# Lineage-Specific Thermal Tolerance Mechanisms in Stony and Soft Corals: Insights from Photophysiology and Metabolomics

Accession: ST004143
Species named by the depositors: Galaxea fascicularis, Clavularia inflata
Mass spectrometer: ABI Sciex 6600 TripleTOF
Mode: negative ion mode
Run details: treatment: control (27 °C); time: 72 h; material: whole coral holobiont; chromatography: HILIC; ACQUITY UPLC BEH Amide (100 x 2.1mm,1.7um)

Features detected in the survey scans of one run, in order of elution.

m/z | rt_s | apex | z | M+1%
427.136 | 28 | 8.9e6 | - | -
383.073 | 28 | 8.6e6 | - | -
493.300 | 28 | 7.7e6 | - | -
125.025 | 28 | 6.9e6 | - | -
337.185 | 28 | 6.7e6 | - | -
163.040 | 28 | 6.2e6 | - | -
169.051 | 28 | 5.6e6 | - | -
206.070 | 28 | 5.4e6 | - | -
481.299 | 28 | 5.3e6 | - | -
217.098 | 28 | 4.9e6 | - | -
322.094 | 28 | 3.8e6 | - | -
273.088 | 28 | 3.6e6 | - | -
688.247 | 28 | 2.3e6 | - | -
519.174 | 28 | 1.4e7 | - | -
209.075 | 28 | 1.3e7 | - | -
453.152 | 28 | 1.2e7 | - | -
419.122 | 28 | 1.2e7 | - | -
121.017 | 28 | 1.0e7 | - | -
309.153 | 28 | 1.0e7 | - | -
192.067 | 28 | 9.8e6 | - | -
271.040 | 28 | 8.1e6 | - | -
97.029 | 28 | 7.4e6 | - | -
392.146 | 28 | 5.6e6 | - | -
185.046 | 28 | 4.9e6 | - | -
169.014 | 28 | 4.9e6 | - | -
162.020 | 28 | 4.2e6 | - | -
153.039 | 28 | 3.9e6 | - | -
473.170 | 28 | 3.7e6 | - | -
467.168 | 28 | 3.0e6 | - | -
216.067 | 28 | 2.9e6 | - | -
674.232 | 28 | 2.8e6 | - | -
76.019 | 28 | 2.6e6 | - | -
419.108 | 28 | 2.5e6 | - | -
148.040 | 28 | 2.2e6 | - | -
241.083 | 29 | 1.4e7 | - | -
563.200 | 29 | 1.3e7 | 1 | 29
480.163 | 29 | 1.2e7 | - | -
455.256 | 29 | 1.1e7 | 1 | 28
274.003 | 29 | 9.6e6 | - | -
230.013 | 29 | 8.2e6 | - | -
505.158 | 29 | 7.4e6 | - | -
415.260 | 29 | 5.4e6 | - | -
201.070 | 30 | 1.4e7 | - | -
466.147 | 30 | 1.2e7 | - | -
105.009 | 30 | 1.2e7 | - | -
874.300 | 30 | 1.1e7 | - | -
94.030 | 30 | 6.1e6 | - | -
196.011 | 30 | 4.6e6 | - | -
91.030 | 30 | 4.5e6 | - | -
356.099 | 30 | 4.0e6 | - | -
549.185 | 30 | 1.4e7 | - | -
332.223 | 30 | 1.4e7 | - | -
129.056 | 30 | 1.3e7 | - | -
286.181 | 30 | 1.1e7 | 1 | 23
362.136 | 30 | 9.8e6 | - | -
266.067 | 30 | 9.5e6 | - | -
552.221 | 30 | 5.5e6 | - | -
346.202 | 30 | 4.1e6 | - | -
362.197 | 30 | 3.9e6 | - | -
208.025 | 30 | 3.3e6 | - | -
82.961 | 30 | 2.9e6 | - | -
303.200 | 30 | 2.8e6 | - | -
200.057 | 30 | 2.7e6 | - | -
412.249 | 31 | 1.5e7 | 1 | 24
348.218 | 31 | 1.5e7 | - | -
298.093 | 31 | 1.2e7 | - | -
255.099 | 31 | 1.0e7 | - | -
411.113 | 31 | 8.0e6 | - | -
208.049 | 31 | 8.0e6 | - | -
133.999 | 31 | 7.9e6 | - | -
309.174 | 31 | 7.7e6 | - | -
195.060 | 31 | 7.5e6 | - | -
447.152 | 31 | 7.0e6 | - | -
109.017 | 31 | 6.9e6 | - | -
538.205 | 31 | 6.2e6 | - | -
153.043 | 31 | 5.6e6 | - | -
143.035 | 31 | 5.1e6 | - | -
900.331 | 31 | 4.3e6 | - | -
360.218 | 31 | 4.2e6 | - | -
378.131 | 31 | 3.1e6 | - | -
624.205 | 32 | 1.4e7 | - | -
252.051 | 32 | 1.3e7 | - | -
178.051 | 32 | 1.3e7 | - | -
248.068 | 32 | 1.0e7 | - | -
84.009 | 32 | 8.1e6 | - | -
202.062 | 32 | 7.9e6 | - | -
130.051 | 32 | 7.6e6 | - | -
275.169 | 32 | 4.9e6 | - | -
304.094 | 32 | 3.8e6 | - | -
269.078 | 32 | 1.4e7 | - | -
98.956 | 32 | 1.2e7 | - | -
244.073 | 32 | 1.1e7 | - | -
617.211 | 32 | 1.1e7 | - | -
231.077 | 32 | 9.1e6 | - | -
125.991 | 32 | 8.9e6 | - | -
79.957 | 32 | 8.4e6 | - | -
545.156 | 32 | 8.1e6 | - | -
232.062 | 32 | 8.1e6 | - | -
255.063 | 32 | 7.2e6 | - | -
713.304 | 32 | 7.1e6 | - | -
204.078 | 32 | 6.1e6 | - | -
137.036 | 32 | 5.9e6 | - | -
178.015 | 32 | 4.4e6 | - | -
227.031 | 32 | 4.2e6 | - | -
251.068 | 32 | 4.0e6 | - | -
411.141 | 32 | 3.9e6 | - | -
87.009 | 33 | 1.2e7 | - | -
643.288 | 33 | 1.2e7 | - | -
408.142 | 33 | 1.1e7 | - | -
210.077 | 33 | 9.5e6 | - | -
639.229 | 33 | 9.2e6 | - | -
369.120 | 33 | 7.8e6 | - | -
277.083 | 33 | 7.8e6 | - | -
322.104 | 33 | 7.5e6 | - | -
107.001 | 33 | 7.0e6 | - | -
318.109 | 33 | 6.2e6 | - | -
366.094 | 33 | 6.1e6 | - | -
221.033 | 33 | 5.8e6 | - | -
150.020 | 33 | 4.9e6 | - | -
472.234 | 33 | 4.7e6 | - | -
383.110 | 33 | 4.4e6 | - | -
508.158 | 33 | 4.1e6 | - | -
113.024 | 33 | 3.7e6 | - | -
205.026 | 33 | 3.6e6 | - | -
702.227 | 33 | 3.4e6 | - | -
335.089 | 33 | 3.2e6 | - | -
304.155 | 33 | 2.9e6 | - | -
434.157 | 34 | 1.5e7 | - | -
487.183 | 34 | 1.4e7 | - | -
401.245 | 34 | 1.3e7 | - | -
349.104 | 34 | 1.3e7 | - | -
363.120 | 34 | 1.2e7 | - | -
155.002 | 34 | 1.1e7 | - | -
518.240 | 34 | 1.0e7 | - | -
635.221 | 34 | 1.0e7 | - | -
99.009 | 34 | 9.3e6 | - | -
183.041 | 34 | 8.8e6 | - | -
100.934 | 34 | 7.6e6 | - | -
164.035 | 34 | 7.2e6 | - | -
348.120 | 34 | 6.9e6 | - | -
614.262 | 34 | 6.6e6 | - | -
171.042 | 34 | 6.3e6 | - | -
603.196 | 34 | 5.6e6 | - | -
204.067 | 34 | 5.3e6 | - | -
259.057 | 34 | 5.1e6 | - | -
544.256 | 34 | 4.2e6 | - | -
120.046 | 34 | 3.1e6 | - | -
369.094 | 34 | 3.0e6 | - | -
362.099 | 34 | 1.3e7 | - | -
217.062 | 34 | 1.2e7 | - | -
210.041 | 34 | 1.0e7 | - | -
276.063 | 34 | 9.3e6 | - | -
151.015 | 34 | 8.9e6 | - | -
334.105 | 34 | 7.8e6 | - | -
177.043 | 34 | 7.7e6 | - | -
253.072 | 34 | 7.5e6 | - | -
281.067 | 34 | 7.3e6 | - | -
219.041 | 34 | 7.0e6 | - | -
497.266 | 34 | 6.5e6 | - | -
203.046 | 34 | 6.4e6 | - | -
617.181 | 34 | 5.2e6 | - | -
401.111 | 34 | 5.1e6 | - | -
128.035 | 34 | 4.9e6 | - | -
373.202 | 34 | 3.6e6 | - | -
289.083 | 34 | 3.0e6 | - | -
286.084 | 34 | 2.9e6 | - | -
249.153 | 35 | 1.4e7 | - | -
337.104 | 35 | 1.4e7 | - | -
236.057 | 35 | 1.4e7 | - | -
224.057 | 35 | 1.3e7 | - | -
427.136 | 35 | 1.3e7 | - | -
197.057 | 35 | 1.1e7 | - | -
452.131 | 35 | 1.0e7 | 1 | 28
173.036 | 35 | 9.1e6 | - | -
309.110 | 35 | 8.9e6 | - | -
590.446 | 35 | 8.8e6 | - | -
190.051 | 35 | 8.2e6 | - | -
413.121 | 35 | 7.5e6 | - | -
338.088 | 35 | 7.5e6 | - | -
218.094 | 35 | 7.2e6 | - | -
697.298 | 35 | 6.9e6 | - | -
577.179 | 35 | 6.8e6 | - | -
176.035 | 35 | 6.6e6 | - | -
282.099 | 35 | 6.6e6 | - | -
199.073 | 35 | 6.4e6 | - | -
291.062 | 35 | 6.2e6 | - | -
112.972 | 35 | 6.2e6 | - | -
207.078 | 35 | 5.8e6 | - | -
271.073 | 35 | 5.1e6 | - | -
291.099 | 35 | 4.6e6 | - | -
237.113 | 35 | 4.5e6 | - | -
514.246 | 35 | 4.4e6 | - | -
225.052 | 35 | 4.3e6 | - | -
290.078 | 35 | 4.2e6 | - | -
374.100 | 35 | 4.0e6 | - | -
183.031 | 35 | 3.5e6 | - | -
180.067 | 35 | 2.5e6 | - | -
211.072 | 36 | 1.2e7 | - | -
256.083 | 36 | 1.2e7 | - | -
252.099 | 36 | 1.2e7 | - | -
